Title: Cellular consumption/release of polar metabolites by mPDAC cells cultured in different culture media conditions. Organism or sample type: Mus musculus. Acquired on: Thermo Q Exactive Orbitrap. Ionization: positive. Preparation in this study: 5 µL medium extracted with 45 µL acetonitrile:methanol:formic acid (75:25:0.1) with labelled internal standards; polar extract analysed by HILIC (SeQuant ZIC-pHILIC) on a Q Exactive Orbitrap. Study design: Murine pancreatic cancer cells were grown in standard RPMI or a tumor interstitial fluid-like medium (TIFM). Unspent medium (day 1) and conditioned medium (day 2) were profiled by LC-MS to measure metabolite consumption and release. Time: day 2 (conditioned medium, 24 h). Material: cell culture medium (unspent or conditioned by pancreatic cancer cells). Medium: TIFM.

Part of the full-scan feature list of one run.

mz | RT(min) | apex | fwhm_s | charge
139.051 | 8.06 | 1.9e5 | 8 | -
384.584 | 8.06 | 1.9e5 | 15 | -
121.108 | 8.06 | 1.8e5 | 13 | -
312.402 | 8.06 | 1.5e5 | 14 | -
186.096 | 8.06 | 1.5e5 | 19 | -
469.813 | 8.06 | 1.4e5 | 22 | -
71.073 | 8.06 | 1.1e5 | 9 | -
332.176 | 8.08 | 6.9e5 | 12 | -
211.106 | 8.08 | 4.5e5 | 11 | -
262.067 | 8.08 | 2.1e5 | 16 | -
192.273 | 8.08 | 1.7e5 | 12 | -
119.079 | 8.08 | 1.5e5 | 12 | -
106.000 | 8.08 | 1.3e5 | 11 | -
541.363 | 8.08 | 1.3e5 | 12 | -
176.484 | 8.08 | 9.8e4 | 9 | -
116.086 | 8.10 | 7.6e5 | 12 | -
121.076 | 8.10 | 7.3e5 | 7 | -
287.153 | 8.10 | 6.7e5 | 9 | -
121.104 | 8.10 | 3.5e5 | 8 | -
306.031 | 8.10 | 3.4e5 | 26 | -
384.323 | 8.10 | 2.8e5 | 19 | -
143.082 | 8.10 | 2.5e5 | 25 | -
638.036 | 8.10 | 2.4e5 | 11 | -
219.134 | 8.10 | 2.0e5 | 12 | -
286.157 | 8.10 | 1.7e5 | 8 | -
98.002 | 8.10 | 9.6e4 | 14 | -
73.610 | 8.10 | 9.6e4 | 9 | -
90.458 | 8.10 | 8.4e4 | 7 | -
443.245 | 8.12 | 6.7e5 | 9 | -
278.097 | 8.12 | 4.3e5 | 22 | -
527.098 | 8.12 | 3.4e5 | 16 | -
504.267 | 8.12 | 2.3e5 | 7 | -
104.061 | 8.12 | 1.8e5 | 9 | -
167.121 | 8.12 | 1.5e5 | 11 | -
366.132 | 8.12 | 1.2e5 | 8 | -
196.081 | 8.12 | 1.1e5 | 15 | -
306.182 | 8.12 | 9.5e4 | 16 | -
444.238 | 8.14 | 3.1e5 | 9 | -
437.232 | 8.14 | 3.0e5 | 8 | -
495.138 | 8.14 | 1.8e5 | 12 | -
115.973 | 8.14 | 1.4e5 | 16 | -
159.113 | 8.14 | 1.2e5 | 13 | -
246.244 | 8.14 | 9.2e4 | 11 | -
173.129 | 8.14 | 8.3e4 | 8 | -
122.072 | 8.16 | 6.6e5 | 11 | -
556.235 | 8.16 | 5.5e5 | 11 | -
347.151 | 8.16 | 4.9e5 | 11 | -
443.169 | 8.16 | 3.8e5 | 14 | -
305.154 | 8.16 | 2.5e5 | 12 | -
614.191 | 8.16 | 2.3e5 | 8 | -
526.192 | 8.16 | 1.6e5 | 9 | -
224.129 | 8.16 | 1.4e5 | 9 | -
692.168 | 8.16 | 1.3e5 | 13 | -
113.241 | 8.16 | 1.0e5 | 11 | -
205.098 | 8.16 | 1.0e5 | 14 | -
94.053 | 8.16 | 8.7e4 | 12 | -
198.113 | 8.16 | 7.5e4 | 8 | -
139.098 | 8.18 | 8.8e5 | 11 | -
449.120 | 8.18 | 7.6e5 | 15 | -
322.168 | 8.18 | 6.3e5 | 12 | -
147.044 | 8.18 | 5.9e5 | 14 | -
367.128 | 8.18 | 4.8e5 | 13 | -
667.303 | 8.18 | 4.2e5 | 9 | -
166.058 | 8.18 | 3.6e5 | 14 | -
245.187 | 8.18 | 3.4e5 | 14 | -
170.093 | 8.18 | 3.0e5 | 13 | -
366.187 | 8.18 | 2.3e5 | 12 | -
180.082 | 8.18 | 2.1e5 | 12 | -
674.291 | 8.18 | 2.0e5 | 8 | -
508.222 | 8.18 | 1.7e5 | 7 | -
613.194 | 8.18 | 1.3e5 | 9 | -
177.116 | 8.18 | 1.3e5 | 8 | -
230.167 | 8.18 | 1.1e5 | 5 | -
182.071 | 8.18 | 1.1e5 | 11 | -
188.458 | 8.18 | 1.0e5 | 8 | -
405.201 | 8.18 | 9.9e4 | 12 | -
443.141 | 8.18 | 9.3e4 | 8 | -
399.149 | 8.18 | 9.2e4 | 11 | -
140.082 | 8.20 | 5.5e5 | 12 | -
448.124 | 8.20 | 3.8e5 | 13 | -
426.228 | 8.20 | 3.5e5 | 14 | -
360.125 | 8.20 | 2.6e5 | 9 | -
505.263 | 8.20 | 2.6e5 | 12 | -
675.288 | 8.20 | 2.6e5 | 9 | -
163.098 | 8.20 | 1.8e5 | 14 | -
337.148 | 8.20 | 1.8e5 | 14 | -
424.040 | 8.20 | 1.7e5 | 7 | -
271.142 | 8.20 | 1.6e5 | 18 | -
104.107 | 8.20 | 1.5e5 | 16 | -
553.837 | 8.20 | 1.3e5 | 8 | -
555.237 | 8.20 | 1.3e5 | 8 | -
353.125 | 8.20 | 1.1e5 | 7 | -
164.071 | 8.20 | 1.1e5 | 11 | -
196.049 | 8.20 | 1.0e5 | 13 | -
226.181 | 8.20 | 1.0e5 | 13 | -
257.170 | 8.20 | 9.9e4 | 14 | -
224.282 | 8.20 | 9.2e4 | 6 | -
185.165 | 8.20 | 8.4e4 | 7 | -
444.165 | 8.22 | 7.5e5 | 15 | -
261.122 | 8.22 | 6.4e5 | 49 | -
223.108 | 8.22 | 6.4e5 | 12 | -
291.169 | 8.22 | 6.0e5 | 16 | -
123.044 | 8.22 | 4.9e5 | 15 | -
343.147 | 8.22 | 3.3e5 | 9 | -
503.242 | 8.22 | 2.4e5 | 8 | -
250.052 | 8.22 | 2.2e5 | 18 | -
193.095 | 8.22 | 2.2e5 | 16 | -
119.050 | 8.22 | 2.1e5 | 13 | -
275.104 | 8.22 | 2.0e5 | 15 | -
393.170 | 8.22 | 2.0e5 | 11 | -
280.093 | 8.22 | 1.5e5 | 9 | -
280.166 | 8.22 | 1.4e5 | 14 | -
365.191 | 8.22 | 1.2e5 | 8 | -
603.162 | 8.22 | 1.2e5 | 7 | -
188.129 | 8.22 | 1.1e5 | 11 | -
199.145 | 8.22 | 1.1e5 | 7 | -
229.200 | 8.22 | 9.2e4 | 7 | -
609.236 | 8.22 | 9.1e4 | 6 | -
210.088 | 8.22 | 7.3e4 | 8 | -
168.070 | 8.22 | 6.5e4 | 8 | -
283.053 | 8.24 | 5.5e5 | 21 | -
337.160 | 8.24 | 3.4e5 | 14 | -
226.046 | 8.24 | 3.1e5 | 8 | -
164.101 | 8.24 | 2.7e5 | 15 | -
244.080 | 8.24 | 2.3e5 | 20 | -
195.122 | 8.24 | 2.0e5 | 14 | -
302.148 | 8.24 | 1.7e5 | 11 | -
346.153 | 8.24 | 1.6e5 | 12 | -
290.270 | 8.24 | 1.1e5 | 16 | -
188.071 | 8.24 | 9.3e4 | 9 | -
172.097 | 8.24 | 9.0e4 | 8 | -
300.244 | 8.24 | 7.7e4 | 7 | -
89.071 | 8.24 | 6.9e4 | 11 | -
362.026 | 8.26 | 5.2e5 | 24 | -
180.083 | 8.26 | 2.7e5 | 7 | -
182.089 | 8.26 | 2.0e5 | 8 | -
357.071 | 8.26 | 1.7e5 | 21 | -
285.049 | 8.26 | 1.7e5 | 14 | -
391.163 | 8.26 | 1.7e5 | 12 | -
183.079 | 8.26 | 1.6e5 | 12 | -
181.109 | 8.26 | 1.4e5 | 13 | -
305.035 | 8.26 | 9.1e4 | 8 | -
84.064 | 8.26 | 7.6e4 | 11 | -
90.055 | 8.26 | 7.2e4 | 13 | -
199.072 | 8.27 | 4.2e5 | 11 | -
258.053 | 8.27 | 3.9e5 | 18 | -
166.087 | 8.27 | 1.0e5 | 8 | -
212.128 | 8.27 | 9.1e4 | 8 | -
136.079 | 8.27 | 6.3e4 | 7 | -
305.177 | 8.29 | 4.1e5 | 14 | -
313.177 | 8.29 | 1.8e5 | 11 | -
361.030 | 8.29 | 1.7e5 | 12 | -
238.181 | 8.29 | 1.2e5 | 14 | -
352.161 | 8.29 | 8.5e4 | 5 | -
616.177 | 8.29 | 7.7e4 | 6 | -
151.097 | 8.31 | 9.6e4 | 11 | -
267.119 | 8.33 | 3.5e5 | 14 | -
315.159 | 8.33 | 3.1e5 | 18 | -
214.100 | 8.33 | 2.6e5 | 19 | -
433.243 | 8.33 | 1.6e5 | 19 | -
250.140 | 8.35 | 3.1e5 | 7 | -
252.156 | 8.35 | 1.1e5 | 8 | -
277.200 | 8.37 | 2.7e5 | 54 | -
384.008 | 8.37 | 2.3e5 | 6 | -
178.123 | 8.37 | 1.7e5 | 17 | -
221.126 | 8.39 | 7.1e5 | 17 | -
137.083 | 8.39 | 3.4e5 | 34 | -
327.184 | 8.39 | 3.2e5 | 17 | -
204.087 | 8.39 | 2.0e5 | 8 | -
74.224 | 8.39 | 1.3e5 | 6 | -
134.082 | 8.41 | 3.8e5 | 32 | -
424.009 | 8.41 | 2.6e5 | 6 | -
294.448 | 8.41 | 2.5e5 | 19 | -
553.783 | 8.43 | 4.1e5 | 7 | -
221.040 | 8.43 | 2.9e5 | 13 | -
287.219 | 8.43 | 2.8e5 | 14 | -
173.117 | 8.43 | 2.6e5 | 11 | -
469.806 | 8.43 | 2.5e5 | 11 | -
92.482 | 8.43 | 2.4e5 | 13 | -
250.890 | 8.43 | 2.3e5 | 18 | -
223.158 | 8.45 | 5.3e5 | 17 | -
662.510 | 8.45 | 4.4e5 | 10 | -
222.098 | 8.45 | 3.8e5 | 15 | -
350.420 | 8.45 | 3.7e5 | 13 | -
256.782 | 8.45 | 2.9e5 | 11 | -
130.865 | 8.45 | 2.5e5 | 12 | -
128.709 | 8.45 | 2.5e5 | 13 | -
245.198 | 8.45 | 2.5e5 | 14 | -
115.618 | 8.45 | 2.4e5 | 13 | -
90.458 | 8.45 | 2.2e5 | 8 | -
85.201 | 8.45 | 2.0e5 | 11 | -
74.852 | 8.45 | 2.0e5 | 14 | -
115.018 | 8.45 | 2.0e5 | 12 | -
108.151 | 8.45 | 2.0e5 | 17 | -
111.505 | 8.45 | 1.8e5 | 8 | -
86.420 | 8.45 | 1.6e5 | 14 | -
74.228 | 8.45 | 1.6e5 | 14 | -
169.136 | 8.47 | 9.2e5 | 8 | -
148.043 | 8.47 | 7.5e5 | 12 | -
355.369 | 8.47 | 4.8e5 | 7 | -
523.464 | 8.47 | 4.0e5 | 13 | -
233.064 | 8.47 | 2.9e5 | 14 | -
192.272 | 8.47 | 2.8e5 | 15 | -
384.585 | 8.47 | 2.8e5 | 14 | -
162.562 | 8.47 | 2.6e5 | 12 | -
136.105 | 8.47 | 2.6e5 | 13 | -
301.951 | 8.47 | 2.5e5 | 14 | -
232.650 | 8.47 | 2.5e5 | 12 | -
411.559 | 8.47 | 2.5e5 | 12 | -
94.785 | 8.47 | 2.4e5 | 13 | -
89.217 | 8.47 | 2.3e5 | 12 | -
104.427 | 8.47 | 2.0e5 | 17 | -
141.667 | 8.47 | 2.0e5 | 12 | -
82.647 | 8.47 | 2.0e5 | 15 | -
85.029 | 8.47 | 2.0e5 | 15 | -
119.962 | 8.47 | 1.9e5 | 14 | -
123.886 | 8.47 | 1.9e5 | 13 | -
74.244 | 8.47 | 1.6e5 | 15 | -
93.455 | 8.47 | 1.5e5 | 15 | -
638.028 | 8.49 | 7.1e5 | 6 | -
156.077 | 8.49 | 6.2e5 | 38 | -
159.449 | 8.49 | 4.7e5 | 13 | -
159.566 | 8.49 | 4.6e5 | 11 | -
188.445 | 8.49 | 3.4e5 | 12 | -
216.327 | 8.49 | 3.1e5 | 11 | -
586.863 | 8.49 | 3.0e5 | 17 | -
119.328 | 8.49 | 2.9e5 | 12 | -
176.483 | 8.49 | 2.7e5 | 14 | -
116.001 | 8.49 | 2.7e5 | 8 | -
85.217 | 8.49 | 2.6e5 | 10 | -
133.074 | 8.49 | 2.6e5 | 14 | -
185.129 | 8.49 | 2.6e5 | 15 | -
753.788 | 8.49 | 2.5e5 | 17 | -
79.115 | 8.49 | 2.3e5 | 13 | -
99.431 | 8.49 | 2.3e5 | 11 | -
100.112 | 8.49 | 2.2e5 | 14 | -
149.338 | 8.49 | 2.1e5 | 14 | -
113.241 | 8.49 | 1.9e5 | 15 | -
104.427 | 8.49 | 1.8e5 | 10 | -
106.000 | 8.49 | 1.7e5 | 13 | -
77.766 | 8.49 | 1.7e5 | 12 | -
71.804 | 8.49 | 1.7e5 | 13 | -
90.042 | 8.49 | 1.6e5 | 15 | -
84.881 | 8.49 | 1.5e5 | 12 | -
98.953 | 8.49 | 1.4e5 | 10 | -
162.168 | 8.51 | 9.1e5 | 13 | -
188.457 | 8.51 | 3.4e5 | 6 | -
168.776 | 8.51 | 3.2e5 | 15 | -
865.325 | 8.51 | 3.1e5 | 17 | -
197.556 | 8.51 | 3.0e5 | 13 | -
384.157 | 8.51 | 3.0e5 | 15 | -
350.413 | 8.51 | 3.0e5 | 14 | -
102.092 | 8.51 | 2.9e5 | 13 | -
109.809 | 8.51 | 2.8e5 | 11 | -
146.713 | 8.51 | 2.7e5 | 13 | -
85.207 | 8.51 | 2.7e5 | 8 | -
81.562 | 8.51 | 2.6e5 | 13 | -
184.731 | 8.51 | 2.6e5 | 15 | -
360.176 | 8.51 | 2.6e5 | 15 | -
667.716 | 8.51 | 2.5e5 | 6 | -
152.945 | 8.51 | 2.5e5 | 15 | -
115.990 | 8.51 | 2.5e5 | 15 | -
586.852 | 8.51 | 2.3e5 | 12 | -
226.083 | 8.51 | 2.1e5 | 11 | -
437.020 | 8.51 | 2.1e5 | 14 | -
88.810 | 8.51 | 1.9e5 | 7 | -
73.611 | 8.51 | 1.8e5 | 14 | -
75.486 | 8.51 | 1.5e5 | 18 | -
81.045 | 8.53 | 9.8e5 | 31 | -
159.509 | 8.53 | 7.2e5 | 17 | -
128.954 | 8.53 | 4.9e5 | 31 | -
279.102 | 8.53 | 3.8e5 | 13 | -
74.225 | 8.53 | 2.9e5 | 5 | -
203.184 | 8.53 | 2.8e5 | 50 | -
127.087 | 8.53 | 2.7e5 | 62 | -
97.533 | 8.53 | 2.3e5 | 13 | -
98.002 | 8.53 | 2.2e5 | 14 | -
264.965 | 8.53 | 2.0e5 | 12 | -
86.032 | 8.53 | 1.8e5 | 14 | -
86.060 | 8.55 | 5.1e5 | 43 | -
424.033 | 8.55 | 4.3e5 | 6 | -
162.090 | 8.57 | 8.2e5 | 15 | -
238.181 | 8.59 | 1.6e5 | 45 | -
121.901 | 8.59 | 8.4e4 | 7 | -
203.053 | 8.61 | 3.2e5 | 12 | -
175.108 | 8.61 | 2.9e5 | 11 | -
104.073 | 8.61 | 2.8e5 | 5 | -
186.650 | 8.61 | 1.6e5 | 11 | -
372.292 | 8.63 | 2.8e5 | 11 | -
229.200 | 8.63 | 1.8e5 | 6 | -
384.323 | 8.63 | 1.4e5 | 30 | -
212.105 | 8.63 | 1.4e5 | 35 | -
160.097 | 8.63 | 1.3e5 | 29 | -
285.225 | 8.63 | 1.0e5 | 13 | -
348.179 | 8.63 | 9.0e4 | 11 | -
105.074 | 8.65 | 9.2e5 | 49 | -
254.163 | 8.65 | 6.8e5 | 14 | -
170.067 | 8.65 | 5.9e5 | 13 | -
145.098 | 8.65 | 3.5e5 | 17 | -
448.195 | 8.65 | 3.2e5 | 14 | -
330.170 | 8.65 | 2.0e5 | 8 | -
423.998 | 8.65 | 1.8e5 | 11 | -
302.148 | 8.65 | 1.3e5 | 14 | -
104.067 | 8.65 | 1.2e5 | 8 | -
117.066 | 8.65 | 9.5e4 | 26 | -
237.129 | 8.65 | 9.0e4 | 16 | -
173.066 | 8.67 | 8.4e5 | 12 | -
193.053 | 8.67 | 7.6e5 | 11 | -
180.116 | 8.67 | 4.2e5 | 13 | -
149.027 | 8.67 | 4.0e5 | 12 | -
188.036 | 8.67 | 3.6e5 | 13 | -
173.092 | 8.67 | 2.6e5 | 12 | -
415.212 | 8.67 | 2.1e5 | 44 | -
142.134 | 8.67 | 1.6e5 | 20 | -
638.027 | 8.67 | 1.3e5 | 16 | -
130.062 | 8.67 | 8.7e4 | 14 | -
271.361 | 8.67 | 6.5e4 | 12 | -
253.160 | 8.67 | 6.4e4 | 11 | -
680.480 | 8.67 | 6.0e4 | 26 | -
252.140 | 8.69 | 2.3e5 | 16 | -
176.092 | 8.69 | 1.8e5 | 20 | -
342.203 | 8.69 | 1.6e5 | 18 | -
173.075 | 8.69 | 1.2e5 | 8 | -
144.928 | 8.69 | 7.6e4 | 12 | -
163.054 | 8.69 | 7.4e4 | 20 | -
215.034 | 8.69 | 7.3e4 | 8 | -
187.108 | 8.69 | 6.3e4 | 16 | -
326.197 | 8.69 | 4.9e4 | 19 | -
360.325 | 8.69 | 4.1e4 | 14 | -
143.082 | 8.71 | 4.6e5 | 14 | -
139.018 | 8.71 | 1.5e5 | 24 | -
261.139 | 8.71 | 1.4e5 | 16 | -
128.071 | 8.71 | 7.9e4 | 19 | -
240.171 | 8.71 | 6.8e4 | 11 | -
396.917 | 8.71 | 4.7e4 | 22 | -
195.048 | 8.71 | 4.5e4 | 6 | -
147.081 | 8.71 | 4.4e4 | 16 | -
261.145 | 8.71 | 4.4e4 | 7 | -
316.189 | 8.71 | 4.4e4 | 18 | -
400.888 | 8.73 | 2.2e5 | 22 | -
246.134 | 8.73 | 6.9e4 | 19 | -
212.128 | 8.73 | 6.6e4 | 28 | -
98.072 | 8.73 | 6.5e4 | 20 | -
399.892 | 8.73 | 6.3e4 | 16 | -
150.059 | 8.73 | 6.2e4 | 19 | -
297.218 | 8.73 | 5.5e4 | 28 | -
100.076 | 8.73 | 5.0e4 | 28 | -
222.113 | 8.75 | 8.1e4 | 41 | -
310.239 | 8.75 | 7.3e4 | 38 | -
180.045 | 8.75 | 7.3e4 | 22 | -
103.087 | 8.75 | 6.8e4 | 22 | -
182.118 | 8.75 | 4.8e4 | 19 | -
350.327 | 8.75 | 4.3e4 | 16 | -
243.110 | 8.77 | 4.1e5 | 13 | -
313.177 | 8.77 | 1.8e5 | 30 | -
247.106 | 8.77 | 1.4e5 | 14 | -
217.111 | 8.77 | 1.3e5 | 13 | -
319.172 | 8.77 | 1.2e5 | 5 | -
212.150 | 8.77 | 7.7e4 | 13 | -
405.200 | 8.77 | 7.2e4 | 14 | -
200.129 | 8.77 | 6.5e4 | 29 | -
205.119 | 8.77 | 5.9e4 | 19 | -
190.050 | 8.77 | 5.6e4 | 26 | -
185.165 | 8.77 | 4.4e4 | 6 | -
216.124 | 8.77 | 4.2e4 | 18 | -
186.088 | 8.79 | 2.2e5 | 23 | -
234.118 | 8.79 | 1.3e5 | 11 | -
146.082 | 8.79 | 7.9e4 | 36 | -
199.145 | 8.79 | 7.5e4 | 36 | -
213.124 | 8.79 | 6.6e4 | 10 | -
114.788 | 8.79 | 4.8e4 | 10 | -
344.229 | 8.79 | 4.6e4 | 30 | -
145.986 | 8.79 | 4.3e4 | 8 | -
279.119 | 8.81 | 1.6e5 | 13 | -
104.075 | 8.81 | 1.3e5 | 12 | -
123.056 | 8.81 | 1.1e5 | 16 | -
189.088 | 8.81 | 1.0e5 | 14 | -
161.097 | 8.81 | 7.7e4 | 32 | -
89.071 | 8.81 | 6.7e4 | 17 | -
202.069 | 8.81 | 6.2e4 | 10 | -
262.125 | 8.81 | 6.0e4 | 8 | -
104.076 | 8.81 | 5.6e4 | 5 | -
293.223 | 8.81 | 5.5e4 | 16 | -
250.052 | 8.81 | 5.4e4 | 8 | -
94.053 | 8.81 | 5.1e4 | 16 | -
278.212 | 8.81 | 4.5e4 | 10 | -
171.138 | 8.81 | 4.2e4 | 10 | -
168.077 | 8.83 | 9.7e5 | 12 | 1
150.634 | 8.83 | 1.6e5 | 12 | -
203.115 | 8.83 | 1.1e5 | 16 | -
122.027 | 8.83 | 9.3e4 | 11 | -
228.099 | 8.83 | 8.8e4 | 19 | -
154.117 | 8.83 | 8.0e4 | 8 | -
105.068 | 8.83 | 6.5e4 | 6 | -
266.127 | 8.83 | 6.5e4 | 10 | -
245.150 | 8.83 | 6.3e4 | 25 | -
266.101 | 8.83 | 5.3e4 | 11 | -
199.083 | 8.83 | 5.2e4 | 11 | -
159.504 | 8.83 | 4.8e4 | 6 | -
131.118 | 8.83 | 4.6e4 | 28 | -
